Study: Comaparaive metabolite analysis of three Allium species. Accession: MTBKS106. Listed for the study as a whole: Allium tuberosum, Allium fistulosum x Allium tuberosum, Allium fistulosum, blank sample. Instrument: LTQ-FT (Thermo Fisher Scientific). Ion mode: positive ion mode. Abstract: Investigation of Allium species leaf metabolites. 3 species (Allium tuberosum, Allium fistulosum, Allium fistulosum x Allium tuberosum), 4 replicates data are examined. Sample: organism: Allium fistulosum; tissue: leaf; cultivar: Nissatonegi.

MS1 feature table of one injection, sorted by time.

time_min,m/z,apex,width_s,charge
4.25,986.313,1.2e4,36,-
4.25,810.820,1.1e4,11,-
4.27,307.994,2.1e4,23,-
4.27,1102.671,1.8e4,57,-
4.27,1119.731,1.5e4,164,-
4.27,810.291,1.2e4,11,-
4.27,553.254,1.2e4,24,-
4.30,1186.658,1.2e4,9,-
4.30,1081.559,1.0e4,16,-
4.32,821.405,1.6e4,84,-
4.32,415.450,1.5e4,13,-
4.32,1104.712,1.3e4,28,-
4.32,820.157,1.0e4,16,-
4.34,267.952,4.5e4,13,-
4.39,380.033,3.0e4,17,-
4.44,236.185,4.4e4,7,-
4.44,1220.571,1.1e4,63,-
4.51,1115.023,1.2e4,16,-
4.53,610.295,4.8e4,11,-
4.53,821.908,1.9e4,17,-
4.53,1116.563,1.1e4,23,-
4.56,811.376,3.0e4,16,-
4.58,810.974,1.4e4,14,-
4.58,1254.544,1.1e4,29,-
4.58,812.919,1.1e4,14,-
4.65,829.375,1.3e4,47,-
4.70,810.455,7.3e4,9,1
4.70,304.637,6.2e4,7,-
4.70,609.241,6.1e4,51,-
4.70,553.933,3.5e4,9,-
4.70,415.450,3.0e4,13,-
4.70,415.199,2.8e4,9,-
4.70,609.313,2.6e4,58,-
4.70,811.942,2.1e4,19,-
4.70,609.232,1.9e4,13,-
4.70,269.948,1.7e4,54,-
4.70,579.272,1.6e4,128,-
4.70,1362.280,1.4e4,10,-
4.70,609.220,1.2e4,41,-
4.70,376.032,1.1e4,31,-
4.77,235.178,2.9e4,11,-
4.80,235.182,3.4e4,14,-
4.89,313.992,3.0e4,33,-
4.89,1101.667,2.6e4,47,-
4.89,821.407,1.7e4,38,2
4.89,609.230,1.3e4,8,-
4.89,540.605,1.1e4,13,-
4.92,267.951,6.0e4,46,1
4.92,810.322,1.5e4,41,-
4.92,810.808,1.2e4,16,-
4.94,811.376,4.2e4,8,-
4.94,1080.221,1.7e4,13,-
4.94,818.398,1.2e4,64,-
5.03,829.876,1.3e4,85,-
5.08,265.954,7.5e4,29,-
5.08,553.254,1.4e4,46,-
5.10,376.039,8.2e4,10,-
5.10,811.388,2.9e4,14,-
5.10,834.913,2.0e4,4,-
5.10,541.283,1.7e4,14,-
5.10,1104.712,1.1e4,31,-
5.10,810.270,1.1e4,9,-
5.13,236.184,4.9e4,13,-
5.15,1217.603,1.1e4,21,-
5.22,547.937,1.8e4,19,-
5.27,311.001,6.0e4,4,-
5.32,309.994,5.0e4,10,-
5.34,810.321,1.2e4,19,2
5.37,821.407,1.8e4,49,2
5.39,553.931,1.8e4,23,-
5.44,984.315,1.9e4,19,-
5.44,986.312,1.3e4,36,-
5.53,829.374,1.2e4,16,-
5.56,609.231,1.3e4,14,-
5.58,1218.519,1.7e4,47,1
5.58,810.974,1.3e4,23,-
5.60,310.001,4.8e4,6,-
5.60,309.994,3.5e4,11,-
5.60,415.449,1.8e4,33,-
5.60,553.931,1.4e4,10,-
5.63,609.220,1.2e4,31,-
5.65,1185.654,1.6e4,74,1
5.65,821.912,1.3e4,16,-
5.72,380.033,3.7e4,57,-
5.72,311.992,1.9e4,7,-
5.75,553.930,1.5e4,11,-
5.79,309.991,1.7e4,16,-
5.84,311.998,1.4e4,6,-
5.94,265.954,7.9e4,34,-
5.94,553.597,7.0e4,91,-
5.94,811.377,4.5e4,64,-
5.94,540.948,4.1e4,7,-
5.94,380.033,3.6e4,7,-
5.94,821.409,2.5e4,36,-
5.94,415.198,2.4e4,19,-
5.94,313.992,2.3e4,16,-
5.94,547.936,2.3e4,19,3
5.94,553.254,2.2e4,10,-
5.94,609.232,2.0e4,10,-
5.94,553.932,2.0e4,19,-
5.94,1101.733,2.0e4,9,-
5.94,810.472,1.9e4,38,-
5.94,571.330,1.8e4,16,-
5.94,834.913,1.7e4,16,-
5.94,269.948,1.7e4,4,-
5.94,541.282,1.6e4,10,-
5.94,812.921,1.5e4,10,-
5.94,810.307,1.4e4,26,2
5.94,1104.712,1.1e4,13,-
5.94,1114.520,1.1e4,16,1
5.96,235.182,3.7e4,6,-
5.96,1116.561,1.1e4,16,-
5.96,811.877,1.1e4,9,-
5.96,810.290,1.0e4,17,-
5.98,553.588,1.1e4,16,-
6.01,820.406,1.0e4,31,-
6.05,267.951,5.8e4,14,-
6.08,1185.656,1.0e4,7,-
6.10,307.994,1.5e4,6,-
6.15,1101.672,7.9e4,10,-
6.21,204.087,2.5e4,7,-
6.24,388.093,6.7e4,10,2
6.24,576.098,1.4e4,9,-
6.24,343.123,1.1e4,7,-
6.27,594.108,6.0e4,10,-
6.27,478.125,4.9e4,10,-
6.27,385.092,1.4e4,14,-
6.27,565.154,1.2e4,7,-
6.29,298.062,5.6e4,12,2
6.29,315.128,4.4e4,9,-
6.29,281.080,2.7e4,10,-
6.29,462.181,2.5e4,7,-
6.32,610.211,1.5e4,14,-
6.35,322.022,2.4e4,10,-
6.35,611.168,2.3e4,53,-
6.35,321.014,2.2e4,7,-
6.35,612.208,1.7e4,7,-
6.35,469.353,1.5e4,10,-
6.38,249.206,7.6e4,27,-
6.38,538.148,1.6e4,15,-
6.41,412.053,5.2e4,7,-
6.41,810.934,1.6e4,7,-
6.41,685.186,1.3e4,15,-
6.44,609.258,2.2e4,17,-
6.44,195.087,1.9e4,12,-
6.44,810.874,1.4e4,12,-
6.47,178.053,7.5e4,5,-
6.49,875.196,7.2e4,5,-
6.52,364.269,4.7e4,7,-
6.52,240.051,3.9e4,7,-
6.56,1386.499,5.0e4,11,1
6.56,523.187,4.9e4,8,-
6.59,343.123,7.4e4,9,-
6.59,505.176,4.8e4,10,-
6.59,1225.835,2.7e4,8,-
6.62,723.195,8.5e4,15,-
6.62,1053.812,7.6e4,11,-
6.62,882.754,5.3e4,10,-
6.62,1224.870,4.7e4,8,-
6.62,1065.311,3.9e4,10,-
6.62,1055.288,2.6e4,8,-
6.62,360.143,2.3e4,13,-
6.62,711.693,2.0e4,11,-
6.62,360.141,1.8e4,17,-
6.62,883.711,1.8e4,10,-
6.65,981.473,5.0e4,17,2
6.65,541.149,4.6e4,8,-
6.65,704.213,3.3e4,9,-
6.65,702.280,3.2e4,11,-
6.65,951.397,2.0e4,15,-
6.68,442.040,5.8e4,9,-
6.68,480.157,5.7e4,30,-
6.68,443.048,5.3e4,9,-
6.68,484.075,3.9e4,11,-
6.68,738.165,2.7e4,17,-
6.68,445.120,1.6e4,25,-
6.68,532.073,1.2e4,9,-
6.71,266.233,4.4e4,17,-
6.71,195.088,3.0e4,9,-
6.71,464.130,2.7e4,49,-
6.71,391.108,1.4e4,39,-
6.74,502.061,8.0e4,7,-
6.74,240.052,4.4e4,9,-
6.74,810.399,2.7e4,13,-
6.74,332.119,2.0e4,24,-
6.74,610.210,1.9e4,9,-
6.77,224.012,3.3e4,14,-
6.77,522.203,2.0e4,9,-
6.77,1103.702,1.8e4,19,-
6.77,198.185,1.3e4,22,-
6.80,294.264,3.0e4,28,-
6.80,811.380,1.2e4,15,-
6.83,508.188,5.1e4,14,-
6.83,315.093,4.0e4,44,-
6.83,195.088,3.7e4,17,-
6.83,311.977,3.4e4,12,-
6.83,554.176,2.9e4,24,-
6.83,1119.725,2.1e4,21,-
6.86,582.206,2.8e4,25,-
6.86,391.284,2.5e4,32,-
6.86,540.612,2.5e4,17,-
6.86,242.087,2.0e4,12,-
6.86,609.299,1.8e4,23,-
6.86,1146.752,1.4e4,14,-
6.86,382.029,1.2e4,17,-
6.88,382.043,5.2e4,9,-
6.88,340.009,2.4e4,9,-
6.88,556.172,1.2e4,14,-
6.88,378.025,1.1e4,12,-
6.88,376.032,1.0e4,12,-
6.91,308.006,6.4e4,15,-
6.91,349.033,4.8e4,14,-
6.91,1118.722,3.1e4,23,-
6.91,376.042,2.5e4,14,-
6.91,810.372,1.9e4,28,2
6.91,381.035,1.8e4,28,-
6.91,243.006,1.7e4,14,-
6.91,810.934,1.6e4,12,-
6.94,389.112,6.7e4,49,1
6.94,406.138,3.5e4,29,-
6.94,246.977,2.8e4,17,-
6.94,481.156,1.7e4,15,-
6.94,198.185,1.2e4,10,-
6.94,250.209,1.0e4,12,-
6.97,537.149,6.3e4,209,1
6.97,811.918,3.0e4,22,-
6.97,628.194,2.2e4,21,-
6.97,612.208,2.1e4,9,-
7.00,266.232,3.1e4,15,-
7.00,610.211,2.4e4,10,-
7.00,469.353,1.7e4,9,-
7.08,241.074,3.3e4,35,-
7.11,1495.656,5.1e4,16,-
7.24,294.263,2.1e4,10,-
7.27,1102.696,3.7e4,44,1
7.30,275.980,6.1e4,24,-
7.33,582.205,2.7e4,27,-
7.33,508.187,2.6e4,17,-
7.36,195.087,2.6e4,25,-
7.38,224.011,4.0e4,10,-
7.38,315.093,3.7e4,35,-
7.38,235.176,1.1e4,54,-
7.44,465.126,2.2e4,17,-
7.52,266.232,4.8e4,35,-
7.52,274.972,1.8e4,14,-
7.55,609.258,3.6e4,282,-
7.58,611.285,2.6e4,21,-
7.61,271.001,5.1e4,42,-
7.61,628.193,2.7e4,40,-
7.64,332.119,2.4e4,44,-
7.64,178.053,2.4e4,16,-
7.64,469.353,2.3e4,14,-
7.67,610.210,1.5e4,21,-
7.70,540.611,2.1e4,23,-
7.73,380.032,8.1e4,222,-
7.73,376.042,2.1e4,171,-
7.73,482.153,1.5e4,82,-
7.73,287.222,1.3e4,25,-
7.76,195.088,3.5e4,59,-
7.76,307.096,2.5e4,20,-
7.79,406.138,3.9e4,114,-
7.79,811.435,1.2e4,29,-
7.82,480.157,6.2e4,145,-
7.82,249.206,3.4e4,7,-
7.82,322.969,1.7e4,28,-
7.82,810.447,1.5e4,20,2
7.85,180.069,1.2e4,23,-
7.88,178.053,1.8e4,13,-
7.91,274.006,2.8e4,9,-
7.94,275.980,4.4e4,23,-
7.94,266.233,4.3e4,7,-
7.97,224.012,2.9e4,29,-
7.97,612.166,1.1e4,42,-
8.00,321.962,5.7e4,12,-
8.00,555.174,1.5e4,25,-
8.00,241.074,1.1e4,53,-
8.06,810.433,1.9e4,14,2
8.06,1146.752,1.5e4,55,-
8.09,249.206,4.7e4,12,-
8.09,377.041,2.9e4,66,-
8.09,227.983,1.3e4,17,-
8.09,818.411,1.1e4,28,-
8.09,232.980,1.0e4,24,-
8.12,182.985,1.6e4,34,-
8.14,539.145,1.2e4,28,-
8.17,315.093,2.8e4,58,-
8.17,178.053,2.2e4,16,-
8.17,381.035,1.5e4,32,-
8.17,198.185,1.3e4,12,-
8.20,275.980,5.3e4,27,-
8.20,274.972,3.4e4,35,-
8.20,405.022,2.2e4,22,-
8.23,271.001,4.7e4,32,-
8.23,603.593,2.2e4,17,-
8.23,317.006,2.0e4,19,-
8.23,229.975,2.0e4,38,-
8.23,481.156,1.9e4,61,-
8.23,1495.666,1.3e4,8,-
8.26,275.981,5.6e4,12,-
8.26,609.289,4.7e4,56,-
8.26,364.999,1.6e4,24,-
8.26,810.949,1.0e4,20,-
8.29,540.612,1.8e4,38,-
8.31,603.258,2.2e4,59,-
8.31,324.207,1.4e4,25,-
8.34,322.969,2.8e4,22,-
8.34,362.999,1.8e4,24,-
8.34,643.924,1.4e4,20,-
8.37,178.053,3.6e4,7,-
8.40,266.232,5.1e4,60,-
8.40,249.206,5.0e4,55,-
8.40,332.119,1.9e4,44,-
8.43,274.972,3.0e4,8,1
8.45,363.997,7.9e4,10,-
8.45,178.053,3.3e4,7,-
8.45,294.265,1.6e4,10,-
8.45,630.192,1.1e4,9,-
8.45,320.996,1.1e4,24,-
8.48,274.006,3.2e4,8,-
8.51,275.980,4.0e4,5,-
8.54,178.053,4.3e4,20,-
8.54,538.147,1.3e4,31,-
8.60,274.006,3.3e4,7,-
8.60,1119.723,2.5e4,264,-
8.63,609.290,4.4e4,176,1
8.63,378.029,1.1e4,8,-
8.65,182.985,1.6e4,33,-
8.74,250.991,2.3e4,20,-
8.77,195.088,3.4e4,21,-
8.77,818.411,1.2e4,17,-
8.77,1103.699,1.1e4,48,-
8.79,275.980,2.0e4,30,-
8.79,465.127,1.3e4,93,-
8.82,376.032,1.1e4,100,-
8.88,554.175,3.8e4,307,1
8.88,198.185,1.5e4,42,-
8.94,250.991,3.1e4,16,-
9.00,207.159,1.3e4,54,-
9.00,1495.660,1.2e4,21,-
9.03,249.207,2.2e4,11,-
9.06,224.012,3.3e4,36,-
9.06,609.299,1.7e4,94,-
9.06,629.193,1.1e4,60,-
9.12,250.990,3.1e4,7,-
9.12,268.061,1.2e4,24,-
9.15,540.612,2.1e4,82,-
9.15,332.119,1.5e4,62,-
9.18,195.088,2.9e4,15,-
9.21,274.006,5.6e4,36,-
9.21,266.232,4.2e4,31,-
9.21,236.164,1.3e4,62,-
9.21,304.248,1.1e4,43,-
9.24,236.184,2.3e4,27,-
9.27,224.186,2.0e4,121,-
9.36,227.983,1.9e4,11,-
9.39,195.088,2.4e4,16,-
9.39,198.185,1.5e4,32,-
9.39,538.148,1.4e4,40,-
9.39,558.918,1.2e4,11,-
9.42,556.172,1.4e4,57,-
9.42,812.417,1.2e4,38,-
9.45,227.983,1.7e4,7,-
9.45,297.014,1.5e4,36,-
9.51,224.012,2.7e4,16,-
9.51,232.980,2.2e4,66,-
9.54,811.377,1.3e4,102,-
9.57,274.006,6.0e4,26,-
9.57,266.233,3.6e4,12,-
9.57,250.991,3.5e4,27,-
9.60,182.985,1.7e4,96,-
9.60,630.190,1.4e4,39,-
9.63,178.053,5.0e4,9,-
9.66,538.148,1.2e4,7,-
9.69,250.991,3.7e4,31,-
9.69,612.166,1.0e4,30,-
9.69,810.447,1.0e4,33,-
9.71,297.014,1.3e4,57,-
9.77,319.004,2.4e4,14,-
9.77,409.018,1.6e4,7,-
9.80,178.054,3.7e4,14,-
9.80,317.996,1.7e4,21,-
9.80,408.010,1.4e4,7,-
9.80,224.185,1.3e4,10,-
9.83,786.324,1.9e4,10,-
9.89,236.164,1.3e4,51,-
9.92,198.185,1.5e4,12,-
9.92,540.612,1.4e4,10,-
9.95,195.088,1.8e4,14,-
9.95,267.236,1.0e4,14,-
9.97,629.193,1.1e4,21,-
9.97,227.975,1.0e4,86,-
10.00,249.206,4.0e4,24,-
10.00,195.088,3.1e4,18,-
10.03,232.980,1.8e4,16,-
10.12,540.946,1.8e4,23,-
10.21,1118.720,3.4e4,283,-
10.21,193.554,1.8e4,15,-
10.24,274.007,4.8e4,9,-
10.24,266.233,3.6e4,20,-
10.24,277.088,1.1e4,23,-
